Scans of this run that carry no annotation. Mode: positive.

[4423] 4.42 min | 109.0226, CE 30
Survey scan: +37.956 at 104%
42.0340[181], 77.0013[40], 77.9989[323], 86.0066[81], 87.0042[999], 96.0096[42]

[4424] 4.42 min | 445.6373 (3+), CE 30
167.7680[693], 284.1831[924], 292.6835[808], 334.7311[798], 529.4988[799], 883.5183[999], 1168.4524[846]

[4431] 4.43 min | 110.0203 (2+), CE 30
68.9935[33], 77.9989[464], 78.5005[21], 86.0066[31], 87.0042[999], 87.5056[56], 88.0044[77], 89.5069[486], 90.0082[35], 98.0144[26], 98.5122[529], 99.0136[41], 99.5124[72], 110.0203[385], 113.9639[275], 118.5279[35], 131.9746[150], 154.9906[81]

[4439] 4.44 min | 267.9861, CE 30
81.0701[788], 102.0921[770], 123.1175[999], 136.0618[540], 139.9370[354], 143.0947[725], 202.1084[759]

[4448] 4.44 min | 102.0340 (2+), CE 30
49.4996[34], 56.9650[228], 58.5048[77], 59.0604[86], 60.0447[33], 61.0075[63], 67.5100[112], 70.0128[490], 70.5149[26], 76.5157[27], 79.0181[999], 79.5199[45], 81.5208[103], 85.0286[51], 88.0234[198], 90.5261[255], 99.5315[49], 102.0339[49]

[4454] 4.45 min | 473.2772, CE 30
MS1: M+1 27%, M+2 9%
86.0967[551], 222.8689[428], 332.1989[999], 346.2155[629]

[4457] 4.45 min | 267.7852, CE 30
70.0285[359], 81.0700[591], 102.0916[667], 123.1178[999], 124.1210[325], 136.0616[387], 143.0945[675], 202.1069[524]

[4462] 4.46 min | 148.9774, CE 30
67.9351[188], 108.0444[261], 121.0295[999], 121.0394[266], 126.9722[372]

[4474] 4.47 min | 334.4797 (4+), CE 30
143.0942[687], 148.9155[333], 193.1402[457], 202.1085[999], 232.7019[313], 304.5186[340], 345.2420[338], 931.2668[341]

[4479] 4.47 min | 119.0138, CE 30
48.0291[47], 59.0732[153], 72.0810[999], 73.0845[76], 105.8592[45]

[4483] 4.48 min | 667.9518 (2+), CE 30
143.1684[599], 156.2861[589], 197.1684[539], 202.1077[670], 205.7875[651], 244.7033[681], 257.1412[723], 476.3234[921], 517.3566[717], 868.5540[999], 1199.1066[806]

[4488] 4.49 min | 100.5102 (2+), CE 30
55.0182[77], 56.2496[77], 59.0606[999], 60.0446[105], 79.0182[270], 88.0232[88], 90.5262[103], 175.5517[80]

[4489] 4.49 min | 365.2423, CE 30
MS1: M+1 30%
68.8307[166], 152.8293[170], 194.1159[999], 217.4466[146], 256.5766[171], 259.5843[140]

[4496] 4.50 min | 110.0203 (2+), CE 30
68.9935[32], 77.9989[450], 86.0066[35], 87.0042[999], 87.5054[51], 88.0044[67], 89.5069[527], 90.0083[33], 96.0096[23], 98.0144[28], 98.5122[545], 99.0137[47], 99.5124[80], 110.0203[409], 113.9639[264], 118.5279[34], 131.9745[153], 154.9906[86]

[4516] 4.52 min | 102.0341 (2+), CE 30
56.9650[291], 58.5046[37], 59.0606[145], 60.0446[46], 67.5101[144], 70.0128[300], 79.0181[999], 79.5201[40], 81.5208[243], 85.0286[56], 88.0234[262], 90.5261[689], 99.0338[39], 99.5313[118], 102.0341[522], 110.5418[71], 111.0392[64], 122.5475[66]

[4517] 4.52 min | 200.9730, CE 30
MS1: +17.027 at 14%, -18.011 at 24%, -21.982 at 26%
63.5829[588], 114.9716[999], 168.0522[608]

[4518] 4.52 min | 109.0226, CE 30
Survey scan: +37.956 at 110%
42.0340[198], 77.0014[27], 77.9989[359], 86.0066[100], 87.0042[999], 96.0095[41]

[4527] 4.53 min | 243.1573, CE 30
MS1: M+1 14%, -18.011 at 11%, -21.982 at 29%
58.0654[96], 91.9631[105], 180.1754[138], 226.1812[253], 243.1572[999]

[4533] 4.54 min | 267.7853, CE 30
81.0702[562], 102.0915[775], 123.1176[999], 143.0947[400], 145.0501[502], 193.1388[489], 198.1934[279], 202.1082[820]

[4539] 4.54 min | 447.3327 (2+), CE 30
103.3255[129], 128.7288[138], 131.6876[123], 140.1439[999], 294.0298[150], 487.5380[135], 615.3880[154], 729.4031[172]

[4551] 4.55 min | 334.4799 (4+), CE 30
143.0945[542], 145.0497[96], 184.1340[150], 193.1389[498], 193.6414[167], 202.1080[999], 203.1111[99], 234.1770[91], 245.1502[152], 284.1870[208], 284.6844[284], 285.1859[141], 302.1978[334], 324.2182[131], 345.2393[179], 384.7389[123], 485.2878[149], 585.3777[116]

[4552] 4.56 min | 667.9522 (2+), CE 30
151.1249[514], 166.1597[670], 184.1705[999], 329.9653[493], 375.7686[574], 476.3188[747], 1151.7426[651]

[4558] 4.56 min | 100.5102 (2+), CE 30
51.9368[69], 58.6133[77], 59.0606[999], 60.0446[119], 64.0147[66], 79.0182[326], 87.0321[72], 90.5262[91], 155.9696[74]

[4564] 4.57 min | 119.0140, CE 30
58.0652[55], 59.0731[143], 60.0100[45], 72.0810[999]

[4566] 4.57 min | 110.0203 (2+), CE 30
68.9935[35], 77.9989[444], 86.0066[39], 87.0042[999], 87.5055[55], 88.0044[72], 89.5070[539], 90.0084[38], 97.5147[22], 98.0144[28], 98.5123[554], 99.0136[46], 99.5124[68], 110.0203[436], 113.9640[268], 118.5279[34], 131.9746[155], 154.9906[88]

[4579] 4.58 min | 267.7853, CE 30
193.1400[359], 202.1091[999]

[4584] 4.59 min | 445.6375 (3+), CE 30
145.0524[633], 180.3953[517], 193.6824[480], 202.1100[999], 256.6667[490], 286.7221[581], 300.7212[515], 315.4116[536], 585.3797[563], 694.4458[577], 1031.5887[600], 1136.9425[625], 1206.2974[656]

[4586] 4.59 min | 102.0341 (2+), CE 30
56.9650[291], 58.5047[53], 59.0606[139], 60.0446[46], 67.5101[135], 70.0128[294], 76.5154[37], 79.0181[999], 81.5207[261], 85.0286[54], 88.0234[225], 90.5261[729], 91.0281[42], 99.5314[133], 102.0341[547], 110.5418[74], 111.0393[76], 122.5474[62]

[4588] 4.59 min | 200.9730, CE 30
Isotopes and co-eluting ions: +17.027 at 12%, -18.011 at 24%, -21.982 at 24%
67.1237[630], 82.6419[729], 102.6605[705], 110.4704[775], 114.4907[620], 114.9715[999], 130.9672[765], 190.7226[761]

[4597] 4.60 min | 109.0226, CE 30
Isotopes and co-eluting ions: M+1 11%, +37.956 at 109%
42.0340[190], 77.0013[36], 77.9990[377], 86.0066[102], 87.0042[999], 96.0096[41]

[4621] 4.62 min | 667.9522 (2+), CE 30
166.1599[445], 184.1701[999], 202.1078[980], 284.1863[373], 285.1839[448], 375.7702[673], 385.2706[881], 476.3185[731], 476.8239[658], 485.2884[536], 517.3605[495], 517.8588[372], 567.3693[373], 617.9099[424], 667.9567[697], 868.5524[658], 1151.7250[607], 1152.7461[421]

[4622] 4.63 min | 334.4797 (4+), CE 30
193.1395[543], 202.1082[999], 376.9989[395], 413.7979[406], 778.6304[442], 1050.8564[413]

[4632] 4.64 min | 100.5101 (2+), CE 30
57.3740[55], 59.0606[999], 60.0447[98], 70.0131[70], 71.3101[60], 79.0180[239], 79.1243[77], 88.0235[80], 90.5260[132]

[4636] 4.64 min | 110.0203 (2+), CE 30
68.9935[29], 77.9990[442], 86.0066[37], 87.0042[999], 87.5054[54], 88.0044[70], 89.5070[477], 90.0084[36], 96.0097[22], 98.0145[25], 98.5123[540], 99.0137[42], 99.5125[70], 110.0203[361], 113.9640[264], 118.5279[27], 131.9746[145], 154.9907[79]

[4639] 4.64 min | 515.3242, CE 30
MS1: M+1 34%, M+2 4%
114.1280[999], 115.1313[43], 137.9584[30], 284.2320[29], 447.9312[31]

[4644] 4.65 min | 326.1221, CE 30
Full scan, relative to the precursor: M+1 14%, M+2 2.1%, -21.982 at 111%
121.0067[165], 294.0961[339], 309.7392[179], 326.1231[999]

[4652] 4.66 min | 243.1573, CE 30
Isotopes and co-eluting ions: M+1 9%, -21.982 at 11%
51.8981[58], 52.1730[57], 55.1061[58], 58.8611[58], 71.6840[55], 94.6296[53], 102.3350[60], 161.8751[51], 243.1576[999]

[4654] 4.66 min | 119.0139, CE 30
58.0654[93], 59.0731[179], 72.0810[999], 73.0843[80]

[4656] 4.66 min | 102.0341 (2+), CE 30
56.9650[290], 58.5047[48], 59.0606[166], 60.0446[52], 67.5102[123], 70.0128[278], 79.0181[999], 79.5201[45], 81.5208[280], 85.0286[49], 88.0234[238], 90.5261[753], 91.0282[43], 99.5313[134], 102.0342[621], 110.5418[67], 111.0394[103], 122.5475[98]

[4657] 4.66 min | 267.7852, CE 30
59.9745[296], 81.0702[777], 123.1174[999], 202.1085[598]

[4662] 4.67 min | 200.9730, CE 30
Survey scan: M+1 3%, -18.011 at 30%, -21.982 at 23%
65.9363[966], 98.0780[999], 131.1611[965]

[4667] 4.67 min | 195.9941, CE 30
67.0294[42], 89.0604[23], 107.0855[26], 110.9775[23], 126.9723[53], 131.9517[39], 150.0192[106], 153.0776[207], 154.0147[27], 168.0297[999], 169.0334[37]

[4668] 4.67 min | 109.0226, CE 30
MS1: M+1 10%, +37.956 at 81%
42.0340[214], 68.9935[24], 77.0012[38], 77.9990[406], 86.0066[88], 87.0042[999], 96.0096[39]

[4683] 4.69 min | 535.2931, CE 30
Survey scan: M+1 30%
100.1124[999], 108.9346[91], 199.2511[106], 299.0645[107], 352.6933[83], 380.2017[95], 404.9005[95]

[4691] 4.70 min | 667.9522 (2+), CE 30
166.1597[444], 184.1699[999], 202.1077[783], 284.1864[370], 302.1972[388], 375.7700[385], 385.2686[631], 467.3483[316], 476.3193[662], 476.8206[359], 485.2894[329], 517.3553[821], 517.8586[379], 567.3633[322], 617.9081[317], 667.9559[467], 868.5556[564], 1151.7357[504]

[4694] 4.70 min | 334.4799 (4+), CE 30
193.1397[703], 202.1079[999], 1156.8169[625]

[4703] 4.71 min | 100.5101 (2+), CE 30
49.4261[60], 55.0545[118], 55.9142[75], 59.0606[999], 60.0446[83], 67.5102[61], 70.0128[85], 79.0181[384], 90.5263[88], 92.6090[61], 181.1501[65]

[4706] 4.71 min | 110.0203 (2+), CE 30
68.9935[36], 77.9989[475], 78.5005[27], 86.0066[42], 87.0042[999], 87.5055[55], 88.0044[62], 89.5069[536], 90.0084[38], 98.0144[24], 98.5123[587], 99.0137[49], 99.5124[74], 110.0203[437], 113.9640[278], 118.5279[31], 131.9746[148], 154.9906[78]

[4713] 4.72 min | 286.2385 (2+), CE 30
102.0919[910], 123.1173[749], 145.0504[373], 209.1155[216], 270.2785[483], 297.4669[212], 388.3076[999], 389.3105[285], 452.2309[221]

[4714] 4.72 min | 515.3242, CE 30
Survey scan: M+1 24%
55.3094[111], 79.0847[125], 114.1049[137], 114.1278[999]

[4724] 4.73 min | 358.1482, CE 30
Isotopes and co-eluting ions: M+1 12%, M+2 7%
55.2778[171], 68.8058[174], 116.2657[179], 173.6603[161], 189.5162[211], 198.8616[238], 202.5043[202], 358.1510[999]

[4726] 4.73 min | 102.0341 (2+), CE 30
56.9650[296], 58.5047[54], 59.0606[190], 60.0446[50], 61.0073[40], 67.5101[128], 70.0128[314], 79.0181[999], 79.5199[41], 81.5207[297], 85.0286[50], 88.0233[210], 90.5260[748], 99.5313[130], 102.0341[664], 110.5418[83], 111.0392[97], 122.5475[100]

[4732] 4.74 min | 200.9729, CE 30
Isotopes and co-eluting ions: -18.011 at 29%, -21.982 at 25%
53.9463[468], 57.8939[480], 67.0546[511], 95.0860[999], 102.0923[543], 114.9720[960]

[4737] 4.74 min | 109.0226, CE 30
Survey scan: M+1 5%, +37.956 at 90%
42.0340[198], 77.0013[35], 77.9989[387], 86.0066[98], 87.0042[999], 96.0096[45]

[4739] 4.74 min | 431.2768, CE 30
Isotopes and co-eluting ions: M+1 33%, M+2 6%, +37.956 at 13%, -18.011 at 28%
109.1018[999], 125.0960[948], 148.9752[926], 400.0266[751]

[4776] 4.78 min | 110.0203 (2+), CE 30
68.9935[30], 77.9989[434], 78.5002[26], 86.0066[37], 87.0042[999], 87.5056[58], 88.0044[58], 89.5070[490], 90.0084[37], 98.0146[22], 98.5123[556], 99.0136[42], 99.5124[60], 110.0203[380], 113.9640[260], 118.5279[28], 131.9746[137], 154.9907[72]

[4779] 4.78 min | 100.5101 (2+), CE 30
59.0606[999], 60.0447[125], 67.5104[63], 79.0183[203], 88.0233[94], 126.3830[62], 177.5900[51]

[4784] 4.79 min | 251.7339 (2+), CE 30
57.0701[417], 58.0654[102], 65.4650[65], 110.8637[66], 117.5390[65], 123.1177[76], 151.6844[73], 155.9749[90], 159.1261[178], 195.6713[999], 196.1726[238], 202.4554[64], 216.1830[97], 373.3103[324], 390.3345[488], 391.3404[186], 401.4701[66], 499.1793[70]

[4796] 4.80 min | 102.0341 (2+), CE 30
56.9650[290], 58.5047[51], 59.0606[202], 60.0446[51], 61.0073[46], 67.5101[117], 70.0128[281], 79.0181[999], 81.5207[294], 85.0286[47], 88.0234[224], 90.5261[792], 91.0280[49], 99.5313[148], 102.0341[707], 110.5418[92], 111.0391[107], 122.5474[101]

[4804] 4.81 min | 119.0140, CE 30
58.0653[55], 59.0732[203], 72.0810[999], 73.0843[57]

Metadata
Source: Chryseobacterium timonianum
Instrument: Thermo Orbitrap Exploris 120
Sample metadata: method: positive ion mode; treatment: psychrophilic isolate inoculated, 6.5 C for 10 days; strain: isolate C5; material: sterilized milk culture; group: psychrophile; chromatography: Reversed phase; ACQUITY UPLC HSS T3 (150 x 2.1mm,1.8um)
Dataset: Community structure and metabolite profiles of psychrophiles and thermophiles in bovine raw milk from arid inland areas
